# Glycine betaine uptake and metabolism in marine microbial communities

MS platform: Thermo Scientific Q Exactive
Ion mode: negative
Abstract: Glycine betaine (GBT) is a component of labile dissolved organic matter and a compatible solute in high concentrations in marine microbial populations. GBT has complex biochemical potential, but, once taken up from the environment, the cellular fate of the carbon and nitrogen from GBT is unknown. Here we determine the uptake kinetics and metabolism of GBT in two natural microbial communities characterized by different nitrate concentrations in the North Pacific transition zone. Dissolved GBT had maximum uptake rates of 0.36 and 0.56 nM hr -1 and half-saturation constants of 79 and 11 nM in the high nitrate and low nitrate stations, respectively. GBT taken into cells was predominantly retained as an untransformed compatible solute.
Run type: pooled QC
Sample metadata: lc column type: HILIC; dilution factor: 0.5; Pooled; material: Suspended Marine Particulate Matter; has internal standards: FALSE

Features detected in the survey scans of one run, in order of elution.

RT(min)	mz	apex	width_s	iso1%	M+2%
4.47	102.0549	8.9e4	4	-	-
4.49	130.0400	2.9e5	7	-	-
4.49	118.0400	2.1e5	7	-	-
4.49	325.1844	1.3e5	51	-	-
4.50	61.0036	3.2e5	9	-	-
4.50	336.3275	1.4e5	7	-	-
4.50	239.1127	1.1e5	7	-	-
4.52	136.0506	3.6e5	9	-	-
4.52	105.0447	3.3e5	9	-	-
4.52	180.0932	2.5e5	35	-	-
4.52	122.0349	2.3e5	7	-	-
4.52	175.0619	2.2e5	7	-	-
4.52	95.0239	2.0e5	7	-	-
4.52	97.0396	1.9e5	8	-	-
4.52	239.1400	1.5e5	15	-	-
4.54	560.8760	2.5e5	23	-	-
4.54	60.9734	2.1e5	13	-	-
4.55	61.0174	5.7e5	37	-	-
4.57	227.8555	2.2e5	19	-	-
4.57	96.9762	9.0e4	6	-	-
4.58	134.8937	1.3e5	16	-	-
4.60	249.9702	3.4e5	181	-	-
4.61	87.0076	1.6e5	29	-	-
4.61	122.9664	1.3e5	26	-	-
4.61	128.0091	1.0e5	16	-	-
4.63	92.0494	1.2e5	13	-	-
4.65	281.2491	1.0e5	8	-	-
4.66	188.9388	1.3e5	27	-	-
4.69	180.0896	1.5e5	6	-	-
4.69	239.1065	9.2e4	8	-	-
4.72	60.9572	2.5e5	16	-	-
4.74	61.0097	1.4e5	12	-	-
4.77	96.9589	5.4e5	4	-	-
4.77	79.9562	9.1e4	6	-	-
4.79	60.8695	6.7e5	10	-	-
4.79	80.9156	1.1e5	12	-	-
4.80	145.0511	4.7e5	9	-	-
4.80	82.0286	4.1e5	4	-	-
4.80	120.0557	4.1e5	7	-	-
4.80	163.0617	3.5e5	6	-	-
4.80	123.0554	3.5e5	4	-	-
4.80	136.0507	3.3e5	11	-	-
4.80	81.0446	3.1e5	10	-	-
4.80	133.0510	3.0e5	6	-	-
4.80	121.0509	3.0e5	7	-	-
4.80	150.0664	2.9e5	4	-	-
4.80	124.0506	2.9e5	6	-	-
4.80	186.0780	2.8e5	7	-	-
4.80	159.0667	2.6e5	6	-	-
4.80	131.0354	2.3e5	5	-	-
4.80	65.9972	2.2e5	13	-	-
4.80	61.9983	2.1e5	7	-	-
4.80	110.0348	2.1e5	10	-	-
4.80	173.0825	1.8e5	6	-	-
4.80	177.0774	1.8e5	7	-	-
4.80	107.0240	1.7e5	9	-	-
4.80	147.0668	1.7e5	12	-	-
4.80	96.0556	1.5e5	7	-	-
4.80	162.0777	1.2e5	7	-	-
4.80	108.0556	1.2e5	7	-	-
4.82	91.0290	6.7e5	9	-	-
4.82	65.0134	5.7e5	6	-	-
4.82	92.0242	4.5e5	7	-	-
4.82	130.0401	2.7e5	12	-	-
4.82	157.0512	2.7e5	5	-	-
4.82	148.0507	2.6e5	10	-	-
4.82	138.0663	2.3e5	8	-	-
4.82	99.0188	1.9e5	20	-	-
4.82	95.0240	1.8e5	12	-	-
4.82	102.0549	1.4e5	56	-	-
4.82	141.0005	1.4e5	7	-	-
4.82	87.0188	9.8e4	9	-	-
4.83	61.0047	2.1e5	16	-	-
4.83	164.0345	2.0e5	56	-	-
4.83	72.0079	1.6e5	14	-	-
4.85	227.8557	2.1e5	34	-	-
4.86	138.0187	1.3e5	23	-	-
4.89	61.0268	3.5e5	25	-	-
4.89	239.1400	1.4e5	29	-	-
4.89	96.9687	1.3e5	9	-	-
4.93	281.2488	1.7e5	8	-	-
4.93	214.0800	1.5e5	14	-	-
4.94	92.0494	1.3e5	8	-	-
4.94	117.0183	9.9e4	10	-	-
4.96	115.0390	1.3e5	34	-	-
4.97	194.9054	3.7e5	66	-	-
5.00	61.0358	3.1e5	40	-	-
5.02	60.8695	7.3e5	17	-	-
5.04	74.9895	1.4e5	5	-	-
5.04	80.9156	1.1e5	12	-	-
5.05	61.0270	2.6e5	14	-	-
5.07	205.1594	3.0e5	60	-	-
5.07	172.9573	1.6e5	44	-	-
5.08	183.9737	5.6e5	22	-	-
5.11	213.0730	1.6e5	10	-	-
5.13	60.8695	5.9e5	6	-	-
5.14	188.9388	1.4e5	19	-	-
5.16	96.0556	1.3e5	7	-	-
5.16	281.2487	1.3e5	12	-	-
5.19	214.0799	1.6e5	12	-	-
5.19	87.0188	1.3e5	11	-	-
5.21	80.0105	1.8e5	77	-	-
5.21	92.0494	1.2e5	7	-	-
5.22	120.0556	3.9e5	13	-	-
5.22	99.0188	3.2e5	6	-	-
5.22	105.0447	3.1e5	14	-	-
5.22	227.8492	2.1e5	69	-	-
5.24	336.3276	1.3e5	17	-	-
5.28	135.9441	3.9e5	69	-	-
5.28	61.9981	2.0e5	7	-	-
5.31	60.8695	6.3e5	15	-	-
5.31	134.0462	5.3e5	22	-	-
5.31	72.0079	1.4e5	20	-	-
5.31	134.8935	1.1e5	5	-	-
5.33	61.0174	6.1e5	7	-	-
5.33	94.0286	1.5e5	30	-	-
5.33	96.9686	9.3e4	10	-	-
5.35	131.0353	3.9e5	6	-	-
5.35	123.0553	3.7e5	19	-	-
5.35	118.0400	3.4e5	6	-	-
5.35	61.0272	2.8e5	7	-	-
5.35	65.9972	2.2e5	5	-	-
5.35	114.0185	1.4e5	18	-	-
5.36	92.0242	6.0e5	7	-	-
5.36	159.0668	2.8e5	6	-	-
5.36	122.0350	2.2e5	4	-	-
5.38	163.0616	5.0e5	5	-	-
5.38	136.0506	4.9e5	12	-	-
5.38	150.0664	3.8e5	12	-	-
5.38	130.0400	3.3e5	13	-	-
5.38	124.0506	3.2e5	6	-	-
5.38	175.0619	3.2e5	12	-	-
5.38	95.0239	2.9e5	13	-	-
5.38	135.0667	2.4e5	7	-	-
5.38	146.0715	2.0e5	6	-	-
5.38	107.0240	1.9e5	12	-	-
5.38	189.0776	1.9e5	4	-	-
5.38	96.0556	1.7e5	11	-	-
5.38	92.0494	1.6e5	30	-	-
5.38	141.0005	1.5e5	12	-	-
5.38	239.1065	9.7e4	29	-	-
5.39	261.0964	2.1e5	26	-	-
5.39	214.0792	1.9e5	10	-	-
5.41	80.9156	1.2e5	8	-	-
5.42	280.2654	7.8e4	10	-	-
5.45	149.0460	1.1e5	12	-	-
5.47	133.0509	3.1e5	12	-	-
5.47	137.9396	2.1e5	197	-	-
5.47	239.1129	8.8e4	45	-	-
5.48	68.0130	5.1e5	6	-	-
5.48	82.0286	4.6e5	15	-	-
5.48	110.0348	3.6e5	8	-	-
5.48	147.0667	3.2e5	6	-	-
5.48	157.0511	3.1e5	13	-	-
5.48	171.0668	2.9e5	6	-	-
5.48	177.0775	2.6e5	13	-	-
5.48	186.0780	2.4e5	17	-	-
5.48	97.0396	1.6e5	14	-	-
5.48	173.0459	1.2e5	11	-	-
5.48	96.0080	1.1e5	7	-	-
5.50	96.9763	1.7e5	38	-	-
5.50	87.0188	1.2e5	14	-	-
5.50	99.9247	1.1e5	7	-	-
5.51	215.0739	3.2e5	14	-	-
5.51	336.3276	1.2e5	11	-	-
5.55	129.0911	1.9e5	40	-	-
5.55	214.0802	1.8e5	54	-	-
5.55	227.2015	1.7e5	13	-	-
5.55	122.9665	1.7e5	48	-	-
5.56	143.1068	3.9e5	116	-	-
5.58	194.9054	3.2e5	29	-	-
5.58	61.0105	1.6e5	12	-	-
5.58	141.0005	1.4e5	36	-	-
5.59	60.9799	2.5e5	18	-	-
5.59	146.9651	1.4e5	48	-	-
5.59	188.9388	1.3e5	17	-	-
5.61	562.8743	1.1e5	20	-	-
5.61	134.8937	9.9e4	9	-	-
5.64	60.9571	2.1e5	9	-	-
5.66	61.0031	3.0e5	12	-	-
5.67	228.9318	1.9e5	70	-	-
5.67	91.0389	1.5e5	11	-	-
5.67	122.0348	1.2e5	6	-	-
5.70	60.8695	7.0e5	13	-	-
5.70	61.0053	2.2e5	16	-	-
5.70	72.0079	1.4e5	18	-	-
5.72	114.0186	2.0e5	23	-	-
5.72	96.0080	1.2e5	9	-	-
5.73	134.0350	3.4e5	12	-	-
5.73	99.9247	8.4e4	6	-	-
5.77	284.2680	3.7e5	84	-	-
5.77	95.9790	2.3e5	82	-	-
5.77	128.0343	8.3e4	8	-	-
5.78	120.0556	5.8e5	14	-	-
5.78	136.0506	5.3e5	11	-	-
5.78	121.0509	5.0e5	11	-	-
5.78	150.0664	4.9e5	8	-	-
5.78	148.0508	4.3e5	9	-	-
5.78	130.0400	4.2e5	15	-	-
5.78	171.0668	3.0e5	9	-	-
5.78	131.0354	3.0e5	12	-	-
5.78	138.0663	2.6e5	17	-	-
5.78	162.0665	2.6e5	16	-	-
5.78	159.0668	2.5e5	19	-	-
5.78	172.0067	2.3e5	18	-	-
5.78	135.0666	1.7e5	11	-	-
5.81	172.9573	1.8e5	38	-	-
5.83	82.0286	3.6e5	6	-	-
5.83	146.0714	1.6e5	8	-	-
5.83	325.1844	1.5e5	17	-	-
5.83	157.0116	9.9e4	8	-	-
5.84	102.0549	1.4e5	28	-	-
5.84	74.0235	9.6e4	10	-	-
5.86	133.0510	4.5e5	19	-	-
5.86	162.0777	1.8e5	13	-	-
5.86	97.0396	1.7e5	18	-	-
5.86	87.0076	1.2e5	31	-	-
5.86	185.0826	9.9e4	6	-	-
5.89	227.8484	2.3e5	15	-	-
5.89	115.0390	1.3e5	24	-	-
5.89	105.9348	7.8e4	6	-	-
5.90	562.8748	8.1e4	6	-	-
5.92	126.9970	2.9e5	5	-	-
5.92	123.9010	1.7e5	77	-	-
5.92	138.0187	1.6e5	50	-	-
5.92	239.1129	8.6e4	20	-	-
5.94	560.8761	2.5e5	8	-	-
5.97	135.9441	3.8e5	86	-	-
5.97	114.0186	2.2e5	13	-	-
5.97	213.0728	1.6e5	9	-	-
5.97	96.0080	9.6e4	6	-	-
6.00	60.8695	5.3e5	8	-	-
6.00	82.0286	4.0e5	8	-	-
6.00	68.0130	3.7e5	7	-	-
6.00	239.1399	1.6e5	49	-	-
6.03	126.9970	4.2e5	7	-	-
6.03	111.0189	2.1e5	16	-	-
6.03	239.1066	9.0e4	12	-	-
6.06	281.2485	9.4e4	14	-	-
6.06	209.9686	7.4e4	6	-	-
6.07	96.9589	2.0e5	12	-	-
6.07	165.0187	1.8e5	55	-	-
6.09	61.0041	1.9e5	11	-	-
6.09	101.0233	1.4e5	5	-	-
6.11	96.9763	1.5e5	17	-	-
6.14	111.0553	7.1e5	6	-	-
6.14	105.0447	7.0e5	5	-	-
6.14	81.0446	6.9e5	4	-	-
6.14	148.0508	6.9e5	7	-	-
6.14	124.0506	6.7e5	8	-	-
6.14	123.0553	6.6e5	7	-	-
6.14	171.0669	6.6e5	9	-	-
6.14	159.0669	5.1e5	6	-	-
6.14	99.0188	4.7e5	4	-	-
6.14	173.0825	4.1e5	6	-	-
6.14	189.0775	2.8e5	13	-	-
6.14	84.0079	2.1e5	32	-	-
6.14	117.0185	1.3e5	8	-	-
6.17	139.0583	3.2e5	13	-	-
6.18	164.0345	2.0e5	27	-	-
6.18	138.0187	1.5e5	28	-	-
6.20	126.9861	2.6e5	27	-	-
6.20	325.1848	1.1e5	4	-	-
6.20	208.0613	8.9e4	12	-	-
6.21	61.0174	6.2e5	9	-	-
6.21	126.9970	6.1e5	6	-	-
6.21	61.0360	2.4e5	36	-	-
6.21	336.3276	1.2e5	26	-	-
6.23	92.0242	4.8e5	7	-	-
6.23	163.0618	3.8e5	6	-	-
6.23	177.0775	1.6e5	7	-	-
6.23	138.0663	1.5e5	7	-	-
6.23	80.0106	1.5e5	36	-	-
6.23	122.0349	1.4e5	7	-	-
6.23	96.9687	8.5e4	5	-	-
6.24	139.0583	3.4e5	10	-	-
6.24	227.8493	1.6e5	10	-	-
6.26	115.0390	1.1e5	35	-	-
6.29	91.0290	6.7e5	9	-	-
6.29	132.0557	5.3e5	9	-	-
6.29	107.0433	2.9e5	9	-	-
6.29	111.0553	2.4e5	5	-	-
6.29	150.0664	2.3e5	6	-	-
6.29	186.0780	2.1e5	9	-	-
6.29	65.9972	1.8e5	7	-	-
6.29	97.0396	1.0e5	6	-	-
6.29	137.0348	8.5e4	4	-	-
6.29	100.0393	7.7e4	6	-	-
6.30	60.9745	1.1e5	16	-	-
6.33	125.9938	1.4e5	37	-	-
6.35	193.0501	2.3e5	78	-	-
6.35	79.9561	1.4e5	27	-	-
6.35	117.0182	9.5e4	13	-	-
6.35	141.0004	8.7e4	25	-	-
6.35	239.1129	8.3e4	27	-	-
6.37	76.9688	4.0e5	215	-	-
6.37	194.9054	1.2e5	10	-	-
6.38	239.1068	7.8e4	11	-	-
6.40	126.9970	4.7e5	12	-	-
6.40	172.9573	1.4e5	9	-	-
6.40	238.1276	8.3e4	12	-	-
6.41	60.8695	6.7e5	11	-	-
6.43	228.0696	8.9e4	22	-	-
6.44	120.0556	7.2e5	4	-	-
6.44	121.0509	6.3e5	8	-	-
6.44	171.0668	6.2e5	5	-	-
6.44	145.0510	6.1e5	7	-	-
6.44	133.0509	5.2e5	7	-	-
6.44	92.0242	4.9e5	5	-	-
6.44	157.0512	4.8e5	4	-	-
6.44	147.0666	4.6e5	5	-	-
6.44	131.0354	4.5e5	3	-	-
6.44	159.0668	4.5e5	6	-	-
6.44	163.0616	4.5e5	4	-	-
6.44	148.0507	4.2e5	8	-	-
6.44	105.0447	4.2e5	6	-	-
6.44	130.0401	3.8e5	6	-	-
6.44	150.0664	3.6e5	5	-	-
6.44	177.0775	3.5e5	4	-	-
6.44	136.0507	3.2e5	5	-	-
6.44	118.0400	3.0e5	15	-	-
6.44	123.0553	2.8e5	9	-	-
6.44	110.0348	2.8e5	12	-	-
6.44	122.0348	2.7e5	14	-	-
6.44	95.0239	2.6e5	9	-	-
6.44	173.0824	2.3e5	10	-	-
6.44	198.0781	2.3e5	10	-	-
6.44	162.0664	2.0e5	11	-	-
6.44	96.9763	1.5e5	28	-	-
6.44	96.0556	1.3e5	13	-	-
6.46	82.0398	5.7e5	4	-	-
6.46	111.0552	2.0e5	15	-	-
6.46	158.1259	7.1e4	9	-	-
6.50	128.0342	3.1e5	17	-	-
6.50	96.0080	1.2e5	8	-	-
6.52	138.0663	1.5e5	12	-	-
6.55	96.9687	9.7e4	19	-	-
6.56	222.7646	4.3e5	61	-	-
6.56	108.0191	1.4e5	6	-	-
6.56	80.0105	1.3e5	15	-	-
6.59	358.8740	1.3e5	13	-	-
6.59	336.3278	1.2e5	9	-	-
6.61	356.8759	1.5e5	9	-	-
6.61	178.8473	1.1e5	8	-	-
6.63	299.6853	5.4e5	57	-	-
6.63	60.9567	3.2e5	22	-	-
6.63	325.1846	1.2e5	24	-	-
6.63	300.6849	1.1e5	5	-	-
6.64	154.0865	1.5e5	94	-	-
6.66	61.9981	2.0e5	8	-	-
6.66	74.0235	1.2e5	13	-	-
6.66	220.8939	1.1e5	6	-	-
6.67	61.0269	3.3e5	37	-	-
6.70	226.7608	1.3e5	11	-	-
6.70	89.0232	1.3e5	15	-	-
6.70	128.0090	9.1e4	15	-	-
6.72	184.8224	4.3e5	54	-	-
6.73	138.0187	1.2e5	10	-	-
6.73	146.0238	9.6e4	13	-	-
6.77	61.0044	2.9e5	15	-	-
6.77	61.0055	2.2e5	18	-	-
6.77	213.0730	1.7e5	8	-	-
6.78	158.8442	2.2e5	19	-	-
6.78	101.0233	1.0e5	22	-	-
6.80	218.8958	1.8e5	48	-	-
6.80	80.0106	1.0e5	8	-	-
6.81	132.0557	6.0e5	18	-	-
6.81	162.8402	2.0e5	29	-	-
6.83	160.8422	3.9e5	21	-	-
6.83	392.8196	3.1e5	32	-	-
6.83	220.7667	2.4e5	36	-	-
6.84	60.8695	7.2e5	13	-	-
6.89	180.8264	4.9e5	54	-	-
6.89	264.7367	2.8e5	20	-	-
6.89	221.8955	2.4e5	20	-	-
6.91	262.7387	2.3e5	18	-	-
6.92	179.8436	3.3e5	30	-	-
6.92	167.8508	2.2e5	30	-	-
6.92	157.0511	1.8e5	12	-	-
6.94	120.0557	3.6e5	12	-	-
6.94	130.0400	2.9e5	7	-	-
6.94	390.8216	1.9e5	36	-	-
6.95	169.8489	3.3e5	42	-	-
6.95	171.8470	1.5e5	17	-	-
6.95	61.0094	1.5e5	16	-	-
6.97	60.9566	3.4e5	28	-	-
6.97	80.0105	1.3e5	9	-	-
6.99	91.0290	6.7e5	4	-	-
6.99	145.0510	5.1e5	9	-	-
6.99	82.0286	4.6e5	5	-	-
6.99	92.0242	3.7e5	11	-	-
6.99	68.0130	3.5e5	9	-	-
6.99	224.7626	2.9e5	49	-	-
6.99	131.0354	2.6e5	11	-	-
6.99	163.0617	2.0e5	13	-	-
6.99	171.0667	2.0e5	7	-	-
7.02	61.0359	3.2e5	14	-	-
7.03	227.8458	1.8e5	9	-	-
7.05	227.8426	2.3e5	92	-	-
7.07	181.8416	2.8e5	37	-	-
